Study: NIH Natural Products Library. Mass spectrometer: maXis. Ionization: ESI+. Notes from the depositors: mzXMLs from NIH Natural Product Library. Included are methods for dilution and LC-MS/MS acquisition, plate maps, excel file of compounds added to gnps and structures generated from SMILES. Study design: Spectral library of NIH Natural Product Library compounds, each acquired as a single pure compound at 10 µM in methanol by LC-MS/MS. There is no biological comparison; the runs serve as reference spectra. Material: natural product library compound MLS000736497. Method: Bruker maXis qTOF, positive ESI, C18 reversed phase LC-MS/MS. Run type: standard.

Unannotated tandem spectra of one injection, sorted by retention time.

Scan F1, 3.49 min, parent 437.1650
421.1962 = 56%
410.1764 = 38%
403.1454 = 49%
399.8278 = 49%
394.1735 = 44%
390.7711 = 62%
375.2013 = 44%
350.1404 = 99%
325.1203 = 54%
324.1173 = 51%
317.1073 = 45%
301.1153 = 40%
298.1124 = 45%
287.9938 = 56%
283.0909 = 45%
280.1353 = 52%
279.2401 = 55%
264.0907 = 39%
263.0859 = 39%
259.0826 = 42%
252.0739 = 51%
230.0824 = 54%
229.0692 = 100%
227.0856 = 39%
221.0593 = 42%
213.0729 = 56%
211.0703 = 54%
202.9391 = 52%
170.8725 = 48%
156.9217 = 45%
151.0764 = 43%
148.0779 = 40%
146.8864 = 51%
134.1024 = 43%
122.0630 = 56%
112.0764 = 45%

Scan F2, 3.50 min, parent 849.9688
813.0830 = 22%
810.4464 = 26%
809.0044 = 26%
808.9887 = 43%
808.1423 = 21%
808.0703 = 40%
807.9948 = 100%
806.8246 = 21%
693.9925 = 26%
676.9654 = 23%
675.9728 = 40%
642.5717 = 28%
631.1014 = 26%
622.0799 = 19%
583.7983 = 18%
575.8627 = 22%
571.9581 = 21%
569.1155 = 32%
563.9714 = 21%
543.9578 = 25%
526.7875 = 18%
470.1646 = 26%
415.0718 = 34%
409.9507 = 33%
387.1406 = 34%
372.9843 = 27%
356.9978 = 35%
349.9601 = 22%
344.8266 = 36%
331.8614 = 24%
320.9034 = 29%
248.9210 = 21%
247.9361 = 20%
236.9673 = 29%
133.0972 = 37%
107.9665 = 32%

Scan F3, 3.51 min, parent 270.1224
255.1226 = 15%
240.0993 = 17%
237.1137 = 19%
233.9625 = 16%
222.0890 = 20%
220.1106 = 17%
212.1020 = 16%
208.1086 = 19%
208.0873 = 47%
207.0793 = 16%
206.0724 = 14%
204.0861 = 14%
196.0895 = 19%
195.0760 = 15%
192.0573 = 17%
191.0912 = 15%
182.0697 = 16%
181.1043 = 17%
181.0615 = 29%
180.0813 = 16%
179.0842 = 100%
178.0806 = 40%
174.9469 = 18%
165.0644 = 28%
161.0696 = 16%
159.9074 = 17%
158.0981 = 15%
156.0430 = 20%
153.0766 = 16%
152.0785 = 18%
150.9028 = 16%
149.0822 = 13%
141.0650 = 19%
134.9426 = 15%
130.0771 = 16%
109.9586 = 17%

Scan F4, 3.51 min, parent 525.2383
523.3585 = 83%
502.3043 = 79%
481.5165 = 10%
479.4684 = 10%
390.8734 = 58%
371.1763 = 44%
334.3313 = 58%
321.9631 = 100%
301.2121 = 54%
292.9526 = 21%
274.8479 = 56%
227.0977 = 63%
199.0878 = 42%
179.9679 = 50%
176.1097 = 77%
156.9517 = 100%

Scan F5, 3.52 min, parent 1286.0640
1130.5554 = 32%
1118.8693 = 25%
1073.9180 = 16%
956.5090 = 21%
923.3622 = 27%
908.9300 = 11%
903.6279 = 16%
880.6663 = 16%
854.6166 = 18%
839.5228 = 11%
775.7515 = 29%
730.6864 = 22%
709.7936 = 14%
707.2510 = 7%
699.9294 = 12%
697.9933 = 20%
633.7590 = 24%
468.8624 = 20%
376.1040 = 18%
371.1125 = 22%
367.1881 = 27%
366.1855 = 39%
365.2839 = 14%
365.1846 = 100%
365.1166 = 29%
345.3701 = 28%
336.2517 = 13%
323.2177 = 18%
299.1606 = 14%
237.8413 = 17%
237.1145 = 25%
185.9869 = 28%
181.0722 = 7%

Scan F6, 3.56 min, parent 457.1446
429.1591 = 33%
395.1907 = 33%
394.1972 = 31%
381.1729 = 47%
379.1823 = 33%
374.1305 = 32%
365.1469 = 31%
354.1609 = 37%
352.8961 = 33%
352.1488 = 50%
351.1509 = 37%
332.1225 = 33%
325.1151 = 34%
324.2166 = 33%
321.1494 = 36%
302.9068 = 31%
293.1842 = 41%
281.1422 = 33%
281.0888 = 37%
280.0974 = 36%
267.0810 = 32%
258.1097 = 38%
256.0962 = 50%
252.0960 = 34%
245.0895 = 59%
244.0961 = 100%
220.1847 = 36%
216.1047 = 31%
214.0771 = 35%
213.0824 = 52%
212.9974 = 36%
188.0701 = 46%
183.0646 = 33%
168.0565 = 31%
136.0754 = 39%
113.1069 = 31%

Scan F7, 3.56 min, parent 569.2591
566.5406 = 31%
560.4513 = 20%
512.9936 = 36%
489.8801 = 48%
467.7642 = 41%
460.2836 = 38%
457.2104 = 54%
445.8942 = 31%
443.8668 = 41%
394.9680 = 80%
386.9097 = 70%
371.1647 = 59%
327.2949 = 87%
323.9301 = 21%
322.0809 = 41%
261.8833 = 67%
259.0377 = 70%
250.9156 = 61%
241.9840 = 59%
237.9579 = 18%
233.0684 = 52%
201.9424 = 8%
171.9512 = 33%
131.0253 = 62%
126.9615 = 100%
95.0079 = 72%

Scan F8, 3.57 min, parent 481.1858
477.9596 = 24%
464.1300 = 53%
421.2085 = 64%
413.1644 = 41%
401.3573 = 100%
395.1957 = 61%
395.0986 = 53%
393.1706 = 78%
380.1595 = 88%
379.1552 = 86%
378.1793 = 53%
368.9214 = 54%
362.0656 = 63%
348.9036 = 19%
339.1481 = 49%
338.1739 = 51%
322.1381 = 49%
304.7036 = 49%
298.7854 = 75%
298.1425 = 78%
298.0841 = 54%
280.0887 = 88%
276.0997 = 53%
267.0842 = 39%
258.0969 = 78%
254.1096 = 70%
162.9694 = 63%
141.9338 = 76%
107.0235 = 64%

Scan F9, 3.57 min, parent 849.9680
821.1724 = 21%
809.0208 = 41%
807.9926 = 100%
803.4197 = 28%
759.4644 = 45%
713.7383 = 27%
710.5466 = 21%
676.9603 = 34%
675.9717 = 28%
660.1396 = 29%
655.9958 = 35%
653.0159 = 32%
624.8726 = 36%
608.9371 = 22%
598.9505 = 28%
563.9431 = 25%
550.0598 = 31%
545.0026 = 32%
544.9562 = 32%
523.1990 = 20%
491.8466 = 44%
462.0102 = 31%
461.9674 = 28%
451.9491 = 28%
431.9359 = 25%
410.8377 = 30%
403.4332 = 25%
391.9246 = 41%
379.0273 = 21%
377.9819 = 24%
320.9248 = 38%
195.9942 = 30%
192.9526 = 38%
153.9914 = 50%
136.0058 = 33%
107.9665 = 53%

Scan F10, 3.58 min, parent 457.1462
430.1595 = 16%
429.1579 = 48%
413.1225 = 14%
394.1857 = 36%
379.1688 = 38%
366.1674 = 20%
360.1633 = 14%
359.1117 = 14%
351.1639 = 12%
350.1367 = 16%
336.1256 = 14%
332.1300 = 13%
325.1268 = 21%
324.1244 = 60%
321.1327 = 15%
319.1162 = 20%
297.0996 = 13%
282.1108 = 30%
280.0934 = 13%
270.1141 = 15%
268.0969 = 13%
267.0889 = 19%
263.0928 = 19%
252.0939 = 12%
251.0919 = 19%
245.1030 = 20%
244.0956 = 100%
230.0744 = 17%
229.0750 = 40%
228.1020 = 17%
216.1004 = 26%
213.0773 = 26%
203.0938 = 13%
170.0720 = 16%
168.0631 = 15%
119.0737 = 14%

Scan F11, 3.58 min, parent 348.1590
316.1617 = 14%
291.9145 = 8%
289.3327 = 10%
289.1872 = 19%
288.1700 = 42%
235.1022 = 14%
229.0391 = 13%
218.1309 = 13%
218.1015 = 12%
217.0961 = 100%
213.0438 = 6%
207.0019 = 8%
191.1324 = 17%
191.1104 = 14%
189.1016 = 23%
188.0746 = 17%
185.0464 = 14%
180.0452 = 13%
174.0924 = 17%
172.0791 = 16%
161.0819 = 15%
160.0758 = 40%
158.0594 = 24%
149.9533 = 7%
148.1021 = 14%
148.0778 = 20%
147.0649 = 17%
146.0679 = 19%
133.0513 = 32%
110.0838 = 14%

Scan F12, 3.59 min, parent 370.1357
368.4219 = 100%
368.2145 = 28%
352.2122 = 36%
348.1679 = 31%
343.2172 = 42%
322.9064 = 27%
292.1151 = 39%
282.9937 = 31%
259.0857 = 25%
256.8897 = 16%
199.0849 = 49%
157.0089 = 36%
153.0666 = 22%
141.9788 = 42%
135.1160 = 30%
111.9100 = 31%

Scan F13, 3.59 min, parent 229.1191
205.9410 = 24%
199.9254 = 40%
198.8154 = 4%
184.9759 = 18%
152.9509 = 27%
151.0363 = 100%
145.9352 = 31%
134.9402 = 35%
118.9717 = 40%
105.0358 = 42%

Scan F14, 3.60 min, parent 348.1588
304.8841 = 23%
289.1769 = 24%
288.1688 = 60%
264.1068 = 26%
245.0584 = 27%
237.1082 = 30%
235.1047 = 41%
234.9466 = 22%
217.0961 = 100%
217.0594 = 20%
201.0694 = 17%
192.1186 = 29%
191.1145 = 21%
189.1017 = 47%
189.0580 = 35%
179.9090 = 34%
179.0292 = 24%
174.1039 = 30%
174.0953 = 19%
174.0889 = 28%
172.0816 = 20%
161.0804 = 38%
160.0768 = 25%
159.0679 = 18%
158.0605 = 20%
148.1141 = 18%
148.0770 = 25%
147.0673 = 50%
146.0608 = 34%
143.0669 = 23%
128.9853 = 19%
128.0715 = 19%
120.0791 = 21%
115.0538 = 21%
104.0469 = 19%
100.1142 = 26%

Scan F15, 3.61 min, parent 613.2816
611.3750 = 49%
501.8040 = 73%
459.1783 = 53%
444.8398 = 62%
444.0092 = 82%
422.9500 = 36%
392.8192 = 73%
367.8822 = 100%
344.8190 = 93%
307.0493 = 40%
303.8807 = 91%
239.0950 = 44%
152.9460 = 91%
152.1521 = 56%

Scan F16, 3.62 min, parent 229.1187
227.0885 = 32%
214.9885 = 37%
209.0972 = 46%
177.9179 = 28%
151.0421 = 39%
150.9663 = 40%
116.9507 = 40%
107.0111 = 42%
105.0317 = 100%
95.0835 = 48%

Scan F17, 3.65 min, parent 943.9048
924.0574 = 47%
922.3039 = 58%
889.9861 = 73%
882.4089 = 53%
851.9655 = 59%
822.7925 = 39%
774.7809 = 63%
772.1470 = 47%
764.7272 = 47%
724.8289 = 58%
691.7137 = 56%
677.9857 = 64%
672.7467 = 46%
666.0378 = 54%
598.6922 = 49%
592.8245 = 53%
580.7968 = 66%
542.7979 = 44%
540.1630 = 51%
533.8036 = 41%
529.7880 = 42%
498.9868 = 100%
477.2549 = 59%
460.1981 = 68%
456.8870 = 39%
443.9757 = 49%
392.9416 = 53%
370.1838 = 56%
359.7630 = 81%
313.9152 = 46%
297.9225 = 54%
295.0955 = 58%
284.8783 = 46%
165.9194 = 69%
152.9411 = 39%
139.0443 = 63%

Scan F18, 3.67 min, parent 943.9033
940.1949 = 56%
902.9902 = 75%
902.0152 = 53%
828.9579 = 64%
797.8506 = 83%
778.7974 = 68%
743.9796 = 44%
662.9702 = 58%
651.9687 = 61%
651.7959 = 64%
641.8858 = 59%
610.6965 = 44%
585.6414 = 54%
576.9091 = 51%
568.9969 = 42%
543.0345 = 61%
527.8066 = 54%
489.5014 = 59%
475.0750 = 46%
474.8365 = 59%
473.8093 = 61%
451.9956 = 75%
451.0104 = 61%
423.7691 = 44%
422.0584 = 100%
415.1083 = 44%
347.8821 = 73%
301.1360 = 63%
295.1810 = 64%
275.0293 = 61%
252.0107 = 70%
208.9103 = 46%
193.0466 = 66%
176.0357 = 56%
150.1191 = 56%
147.9931 = 68%

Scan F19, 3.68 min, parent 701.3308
682.8967 = 45%
592.0399 = 70%
570.9971 = 67%
562.8849 = 55%
550.7787 = 55%
544.8260 = 35%
527.7792 = 76%
449.7771 = 64%
440.7237 = 73%
420.8940 = 64%
392.9575 = 71%
381.3283 = 48%
379.8297 = 50%
370.1647 = 38%
367.0737 = 58%
335.1760 = 36%
320.8642 = 38%
305.9833 = 26%
256.8515 = 70%
252.8644 = 47%
247.9674 = 61%
235.1237 = 62%
231.1038 = 100%
142.0168 = 52%
140.9752 = 77%

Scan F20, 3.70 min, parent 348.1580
289.0578 = 10%
288.9675 = 8%
288.1689 = 68%
236.1105 = 8%
235.1089 = 17%
217.0967 = 100%
216.8222 = 14%
200.0859 = 10%
199.0822 = 12%
196.2452 = 11%
192.1326 = 9%
191.1179 = 28%
189.1011 = 45%
175.1050 = 10%
174.0879 = 13%
173.0753 = 11%
172.0721 = 14%
166.0503 = 9%
162.0942 = 27%
161.0773 = 24%
160.0747 = 54%
159.0664 = 14%
158.0882 = 8%
158.0597 = 17%
157.8255 = 14%
157.0839 = 9%
155.0721 = 8%
148.0778 = 27%
147.0532 = 8%
146.0940 = 8%
146.0589 = 36%
134.8941 = 8%
133.0514 = 12%
132.0798 = 10%
131.0754 = 8%
130.0609 = 9%

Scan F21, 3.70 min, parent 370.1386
368.4226 = 82%
355.0867 = 36%
349.1231 = 44%
341.7259 = 49%
328.8847 = 58%
301.1387 = 22%
271.1653 = 68%
268.2695 = 49%
241.9377 = 32%
236.1197 = 49%
233.0017 = 40%
213.7795 = 29%
213.1012 = 100%
192.9942 = 46%
190.9950 = 6%
178.9096 = 54%
174.9944 = 62%
169.0617 = 71%
160.9030 = 46%
143.0885 = 47%
137.1058 = 32%
134.9427 = 56%
119.0847 = 45%
115.0518 = 60%

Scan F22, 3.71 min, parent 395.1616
393.1747 = 59%
367.1654 = 58%
364.1856 = 67%
350.1278 = 24%
335.1252 = 50%
331.2058 = 47%
325.1384 = 41%
324.1344 = 70%
323.1427 = 65%
313.2177 = 18%
309.1175 = 100%
308.0792 = 36%
291.1298 = 52%
275.0922 = 62%
267.0844 = 53%
263.8840 = 39%
263.1022 = 38%
262.1250 = 56%
247.1316 = 76%
245.8786 = 62%
244.0914 = 73%
240.0964 = 65%
229.0784 = 86%
216.1019 = 14%
213.0730 = 77%
199.1159 = 86%
189.0391 = 67%
179.0534 = 52%
149.0264 = 74%
137.1315 = 62%
135.8922 = 59%

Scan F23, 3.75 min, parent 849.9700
846.5836 = 21%
809.0049 = 40%
808.9899 = 21%
808.9737 = 23%
808.7193 = 25%
808.0032 = 100%
751.8874 = 25%
676.9964 = 25%
641.6689 = 28%
621.8267 = 25%
619.9573 = 21%
619.1449 = 36%
613.0445 = 20%
586.8652 = 22%
544.3384 = 34%
543.9601 = 28%
523.9457 = 25%
491.1053 = 29%
459.9250 = 29%
458.8586 = 30%
449.2665 = 40%
389.9846 = 27%
384.7518 = 25%
362.9408 = 25%
320.9390 = 25%
318.8390 = 31%
267.0224 = 37%
266.9964 = 21%
261.8092 = 29%
259.9417 = 20%
236.9642 = 29%
213.1077 = 37%
175.9855 = 26%
165.9374 = 23%
123.9457 = 21%
107.9670 = 31%

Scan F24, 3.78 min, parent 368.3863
342.2262 = 76%
341.2182 = 41%
321.2029 = 50%
248.9932 = 80%
235.9422 = 76%
211.0038 = 89%
192.9001 = 100%
173.1092 = 98%
166.1220 = 91%
164.9417 = 61%
164.9187 = 72%
127.0332 = 72%

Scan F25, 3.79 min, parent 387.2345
384.1706 = 27%
383.8586 = 24%
344.2430 = 15%
328.8918 = 24%
318.9066 = 23%
289.1704 = 21%
288.1763 = 43%
280.0888 = 29%
278.8745 = 26%
266.9932 = 27%
258.1161 = 25%
247.1503 = 24%
243.1557 = 19%
217.0879 = 21%
217.0764 = 28%
214.9507 = 24%
206.1339 = 28%
206.0496 = 39%
205.1282 = 100%
205.0852 = 24%
192.0525 = 12%
191.9836 = 30%
191.1132 = 28%
178.1199 = 30%
170.0256 = 13%
163.8726 = 16%
161.0368 = 23%

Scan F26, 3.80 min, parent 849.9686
810.9737 = 13%
809.5009 = 16%
808.9929 = 12%
807.9971 = 100%
805.0340 = 13%
790.0061 = 14%
695.7186 = 16%
694.0242 = 18%
676.9656 = 14%
675.9868 = 18%
668.9070 = 12%
635.9804 = 15%
627.1881 = 16%
623.0285 = 22%
614.8890 = 12%
567.0050 = 14%
563.9775 = 28%
547.7612 = 18%
504.0453 = 14%
462.7805 = 14%
447.9980 = 18%
443.3137 = 25%
431.9319 = 20%
412.9218 = 22%
403.9811 = 18%
403.2215 = 15%
402.2470 = 19%
359.9520 = 27%
351.9585 = 14%
333.3423 = 20%
307.9219 = 22%
291.1671 = 21%
245.9254 = 24%
211.0906 = 20%
200.1281 = 16%
182.9731 = 24%

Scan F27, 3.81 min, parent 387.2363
364.9229 = 11%
316.2080 = 17%
289.1638 = 12%
288.1694 = 14%
251.1429 = 11%
235.1116 = 9%
231.1342 = 11%
218.9637 = 5%
217.0898 = 11%
216.1166 = 3%
207.1424 = 11%
206.1293 = 19%
205.1307 = 100%
202.9165 = 11%
191.1106 = 3%
189.1048 = 11%
189.0200 = 5%
179.9520 = 15%
178.1155 = 25%
164.9955 = 8%
162.9721 = 9%
146.8600 = 9%
136.9707 = 13%

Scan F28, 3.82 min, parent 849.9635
808.9987 = 33%
807.9883 = 100%
783.3419 = 21%
763.2592 = 20%
740.9976 = 23%
709.1102 = 25%
707.6484 = 18%
695.9971 = 22%
684.8800 = 21%
675.9760 = 38%
663.8933 = 20%
655.9826 = 25%
653.1740 = 26%
627.1485 = 23%
618.9820 = 17%
614.8745 = 28%
563.9765 = 20%
539.2296 = 20%
530.8609 = 31%
520.1267 = 16%
519.7047 = 23%
484.9333 = 18%
431.9362 = 17%
431.8618 = 26%
430.2422 = 25%
411.9520 = 18%
361.9333 = 19%
355.0418 = 28%
348.9708 = 18%
320.9143 = 22%
292.9289 = 31%
286.9615 = 17%
268.1164 = 21%
255.1132 = 20%
234.9560 = 20%
180.9464 = 23%

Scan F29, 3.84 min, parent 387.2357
371.1688 = 11%
346.2622 = 16%
317.1288 = 9%
294.2690 = 10%
294.0676 = 13%
289.1536 = 4%
288.2440 = 10%
288.1731 = 11%
237.9980 = 10%
230.9225 = 5%
217.0948 = 11%
206.1292 = 20%
205.1311 = 100%
200.8214 = 13%
196.1311 = 13%
178.1196 = 43%
176.9135 = 15%
173.9088 = 3%
164.2091 = 10%
153.0865 = 12%
152.9929 = 16%

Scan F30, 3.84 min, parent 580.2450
491.8028 = 44%
481.2155 = 53%
467.8377 = 40%
445.1846 = 30%
437.1342 = 57%
404.4814 = 53%
398.0553 = 56%
396.2231 = 25%
352.1416 = 40%
327.1439 = 58%
293.1299 = 38%
280.0923 = 43%
261.7128 = 22%
254.0908 = 26%
245.9505 = 40%
245.0618 = 39%
243.0844 = 35%
237.8537 = 49%
213.0905 = 39%
189.0802 = 36%
186.1163 = 100%
170.9611 = 55%
114.0911 = 66%
